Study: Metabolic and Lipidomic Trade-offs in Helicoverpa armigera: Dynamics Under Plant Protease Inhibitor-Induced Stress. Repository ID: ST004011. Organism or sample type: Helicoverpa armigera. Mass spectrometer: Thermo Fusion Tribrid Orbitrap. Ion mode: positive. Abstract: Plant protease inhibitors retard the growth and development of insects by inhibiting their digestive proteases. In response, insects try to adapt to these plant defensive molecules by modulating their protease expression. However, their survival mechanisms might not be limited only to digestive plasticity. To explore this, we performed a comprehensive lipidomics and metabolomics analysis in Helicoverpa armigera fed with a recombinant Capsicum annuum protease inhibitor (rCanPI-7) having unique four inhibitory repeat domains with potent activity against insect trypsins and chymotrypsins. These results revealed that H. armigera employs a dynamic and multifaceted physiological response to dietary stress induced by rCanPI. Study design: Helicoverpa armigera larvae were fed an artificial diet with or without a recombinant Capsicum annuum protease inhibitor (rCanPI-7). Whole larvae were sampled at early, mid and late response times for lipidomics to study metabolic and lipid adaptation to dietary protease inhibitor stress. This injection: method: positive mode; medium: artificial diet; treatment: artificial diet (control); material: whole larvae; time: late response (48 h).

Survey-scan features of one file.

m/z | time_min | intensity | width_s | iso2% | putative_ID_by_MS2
858.754 | 14.49 | 7.3e7 | 10 | 19 | TG 51:4, C54H96O6 [M+NH4]+
832.739 | 14.49 | 3.1e7 | 10 | 18 | TG 49:3, C52H94O6 [M+NH4]+
884.770 | 14.49 | 2.5e7 | 9 | 19 |
683.600 | 14.49 | 2.1e7 | 9 | 9 |
705.582 | 14.49 | 8.0e6 | 7 | - |
703.625 | 14.49 | 3.1e6 | 9 | - |
727.638 | 14.49 | 2.5e6 | 7 | - |
863.710 | 14.49 | 2.2e6 | 9 | - | C54H96O6 [M+Na]+
837.694 | 14.49 | 1.1e6 | 9 | - | C52H94NaO6+
794.723 | 14.52 | 4.0e7 | 10 | 16 |
920.823 | 14.52 | 1.6e7 | 32 | 19 |
768.708 | 14.52 | 2.5e6 | 10 | - |
820.739 | 14.55 | 8.8e7 | 12 | - | TG 48:2, C51H94O6 [M+NH4]+
895.816 | 14.55 | 4.4e6 | 10 | - |
851.710 | 14.55 | 2.5e6 | 10 | - | C53H96O6 [M+Na]+
825.694 | 14.55 | 1.4e6 | 7 | - |
846.707 | 14.55 | 1.1e6 | 12 | - |
948.859 | 14.55 | 1.0e6 | 38 | 27 |
846.755 | 14.58 | 1.9e8 | 12 | - | TG 50:3, C53H96O6 [M+NH4]+
850.768 | 14.58 | 1.5e6 | 10 | - |
694.671 | 14.58 | 1.5e6 | 9 | - |
855.743 | 14.58 | 1.2e6 | 9 | - |
202.078 | 14.58 | 1.1e6 | 7 | - |
872.771 | 14.61 | 8.8e8 | 14 | - |
898.786 | 14.61 | 6.9e8 | 12 | - | TG 54:5, C57H100O6 [M+NH4]+
903.741 | 14.61 | 6.3e6 | 15 | - | C57H100O6 [M+Na]+
873.722 | 14.61 | 2.7e6 | 12 | - |
873.823 | 14.61 | 2.3e6 | 14 | - |
218.191 | 14.61 | 1.7e6 | 14 | - |
599.504 | 14.61 | 1.5e6 | 9 | - |
224.695 | 14.61 | 1.3e6 | 12 | - |
218.442 | 14.61 | 1.1e6 | 12 | - |
218.195 | 14.61 | 1.1e6 | 15 | - |
877.725 | 14.64 | 7.3e6 | 15 | - |
898.733 | 14.64 | 3.8e6 | 12 | - |
946.845 | 14.64 | 2.4e6 | 23 | - |
872.707 | 14.64 | 2.0e6 | 12 | - |
898.719 | 14.64 | 1.2e6 | 12 | - |
872.731 | 14.67 | 3.4e6 | 10 | - |
925.798 | 14.67 | 3.3e6 | 14 | - |
898.744 | 14.67 | 1.7e6 | 7 | - |
808.740 | 14.72 | 6.1e6 | 10 | 13 |
860.771 | 14.75 | 7.8e7 | 9 | 19 | TG 51:3, C54H98O6 [M+NH4]+
834.755 | 14.75 | 4.0e7 | 9 | 17 |
886.786 | 14.75 | 2.8e7 | 9 | 21 | TG 53:4, C56H100O6 [M+NH4]+
912.802 | 14.75 | 1.3e6 | 12 | - | TG 55:5, C58H102O6 [M+NH4]+
924.802 | 14.75 | 1.0e6 | 14 | - | TG 56:6, C59H102O6 [M+NH4]+
822.755 | 14.81 | 7.5e7 | 14 | 17 | TG 48:1, C51H96O6 [M+NH4]+
797.743 | 14.81 | 1.5e6 | 17 | - |
848.771 | 14.84 | 2.8e8 | 17 | - | TG 50:2, C53H98O6 [M+NH4]+
874.736 | 14.84 | 7.7e6 | 14 | - |
874.747 | 14.84 | 7.3e6 | 14 | - |
900.744 | 14.84 | 2.7e6 | 12 | - |
874.852 | 14.84 | 2.7e6 | 14 | - |
218.695 | 14.84 | 2.5e6 | 15 | - |
218.946 | 14.84 | 1.5e6 | 15 | - |
854.728 | 14.84 | 1.4e6 | 15 | - |
874.694 | 14.84 | 1.2e6 | 12 | - |
874.787 | 14.87 | 1.2e9 | 15 | - |
900.802 | 14.87 | 5.2e8 | 15 | - |
601.519 | 14.87 | 3.5e6 | 12 | - | C39H70O5 [M+H-H2O]+
927.817 | 14.87 | 3.1e6 | 17 | - |
575.504 | 14.87 | 3.0e6 | 12 | - |
852.783 | 14.87 | 1.9e6 | 12 | - |
722.703 | 14.87 | 1.9e6 | 9 | - |
218.699 | 14.87 | 1.4e6 | 15 | - |
874.722 | 14.90 | 2.8e6 | 15 | - |
874.866 | 14.90 | 1.4e6 | 15 | - |
936.803 | 14.90 | 1.4e6 | 15 | - | C58H107NNaO6+
926.818 | 14.92 | 3.2e6 | 15 | - | TG 56:5, C59H104O6 [M+NH4]+
875.749 | 14.95 | 4.2e6 | 12 | - |
874.708 | 14.95 | 1.3e6 | 14 | - |
862.787 | 14.98 | 4.8e7 | 8 | 20 |
836.771 | 14.98 | 1.8e7 | 8 | 17 |
879.741 | 14.98 | 6.9e6 | 17 | - |
905.756 | 14.98 | 3.1e6 | 17 | - |
810.756 | 14.98 | 1.5e6 | 8 | - |
888.802 | 15.01 | 3.3e7 | 8 | 19 | TG 53:3, C56H102O6 [M+NH4]+
914.817 | 15.01 | 4.7e6 | 10 | - | TG 55:4, C58H104O6 [M+NH4]+
850.786 | 15.09 | 2.1e8 | 18 | 19 |
577.519 | 15.09 | 4.0e6 | 18 | 10 | C37H69O4+
876.737 | 15.09 | 2.8e6 | 20 | - |
603.535 | 15.09 | 2.7e6 | 17 | - | C39H71O4+
876.801 | 15.12 | 9.1e8 | 18 | - | TG 52:2, C55H102O6 [M+NH4]+
877.854 | 15.12 | 3.0e6 | 8 | - |
219.199 | 15.12 | 1.9e6 | 18 | - |
938.817 | 15.12 | 1.2e6 | 13 | - |
219.449 | 15.12 | 1.0e6 | 18 | - |
902.816 | 15.15 | 2.6e8 | 18 | - | TG 54:3, C57H104O6 [M+NH4]+
219.202 | 15.15 | 1.1e6 | 18 | - |
824.771 | 15.18 | 8.8e6 | 17 | 16 |
928.833 | 15.18 | 8.0e6 | 18 | 27 | TG 56:4, C59H106O6 [M+NH4]+
751.738 | 15.18 | 1.0e6 | 7 | - |
877.764 | 15.20 | 3.7e6 | 12 | - |
877.753 | 15.20 | 3.5e6 | 17 | - |
902.763 | 15.20 | 1.4e6 | 15 | - |
890.817 | 15.29 | 2.9e7 | 10 | 22 | TG 53:2, C56H104O6 [M+NH4]+
864.802 | 15.29 | 2.2e7 | 10 | 22 | TG 51:1, C54H102O6 [M+NH4]+
916.833 | 15.29 | 9.7e6 | 10 | - | TG 55:3, C58H106O6 [M+NH4]+
881.756 | 15.29 | 8.2e6 | 24 | - | C55H102O6 [M+Na]+
907.772 | 15.29 | 2.9e6 | 20 | - | C57H104O6 [M+Na]+
855.741 | 15.29 | 2.3e6 | 20 | 20 |
838.785 | 15.31 | 1.7e6 | 10 | - |
605.550 | 15.37 | 1.3e6 | 12 | - |
878.815 | 15.40 | 3.9e8 | 19 | 17 | TG 52:1, C55H104O6 [M+NH4]+
908.845 | 15.40 | 1.9e6 | 15 | - |
854.804 | 15.40 | 1.9e6 | 37 | - |
904.832 | 15.43 | 1.9e8 | 19 | - | TG 54:2, C57H106O6 [M+NH4]+
930.848 | 15.43 | 2.5e7 | 17 | - |
778.765 | 15.43 | 2.0e6 | 12 | - |
956.864 | 15.46 | 3.3e6 | 17 | - | TG 58:4, C61H110O6 [M+NH4]+
878.764 | 15.46 | 1.8e6 | 21 | - |
872.772 | 15.48 | 1.1e6 | 7 | - |
892.833 | 15.57 | 1.5e7 | 14 | 20 |
918.848 | 15.57 | 1.4e7 | 12 | - | TG 55:2, C58H108O6 [M+NH4]+
909.788 | 15.57 | 3.6e6 | 31 | - | C57H106O6 [M+Na]+
957.867 | 15.57 | 2.6e6 | 15 | - |
944.864 | 15.57 | 1.9e6 | 12 | - | TG 57:3, C60H110O6 [M+NH4]+
945.868 | 15.57 | 1.8e6 | 9 | - |
883.772 | 15.60 | 6.5e6 | 33 | 18 | C55H104O6 [M+Na]+
906.847 | 15.69 | 7.2e7 | 16 | 18 | TG 54:1, C57H108O6 [M+NH4]+
932.864 | 15.72 | 4.0e7 | 16 | - | TG 56:2, C59H110O6 [M+NH4]+
958.879 | 15.72 | 1.4e7 | 14 | - | TG 58:3, C61H112O6 [M+NH4]+
984.895 | 15.74 | 2.2e6 | 14 | - | TG 60:4, C63H114O6 [M+NH4]+
937.819 | 15.80 | 2.2e6 | 22 | - | C59H110O6 [M+Na]+
920.864 | 15.84 | 5.9e6 | 13 | 21 | TG 55:1, C58H110O6 [M+NH4]+
911.803 | 15.84 | 3.3e6 | 22 | 22 |
946.880 | 15.86 | 4.0e6 | 13 | - | TG 57:2, C60H112O6 [M+NH4]+
972.895 | 15.86 | 2.9e6 | 13 | - | TG 59:3, C62H114O6 [M+NH4]+
1012.927 | 15.93 | 1.4e6 | 15 | - | TG 62:4, C65H118O6 [M+NH4]+
934.879 | 15.99 | 3.3e7 | 13 | 20 |
960.895 | 15.99 | 1.8e7 | 15 | - | TG 58:2, C61H114O6 [M+NH4]+
986.911 | 15.99 | 6.0e6 | 13 | - | TG 60:3, C63H116O6 [M+NH4]+
939.835 | 15.99 | 3.1e6 | 19 | 22 |
965.850 | 16.02 | 2.3e6 | 17 | - |
948.895 | 16.15 | 2.5e6 | 13 | 23 | TG 57:1, C60H114O6 [M+NH4]+
974.911 | 16.15 | 2.2e6 | 13 | 24 | TG 59:2, C62H116O6 [M+NH4]+
962.911 | 16.30 | 1.0e7 | 13 | 24 | TG 58:1, C61H116O6 [M+NH4]+
988.927 | 16.30 | 3.7e6 | 13 | 27 |
967.866 | 16.30 | 2.2e6 | 13 | 23 | C61H116NaO6+
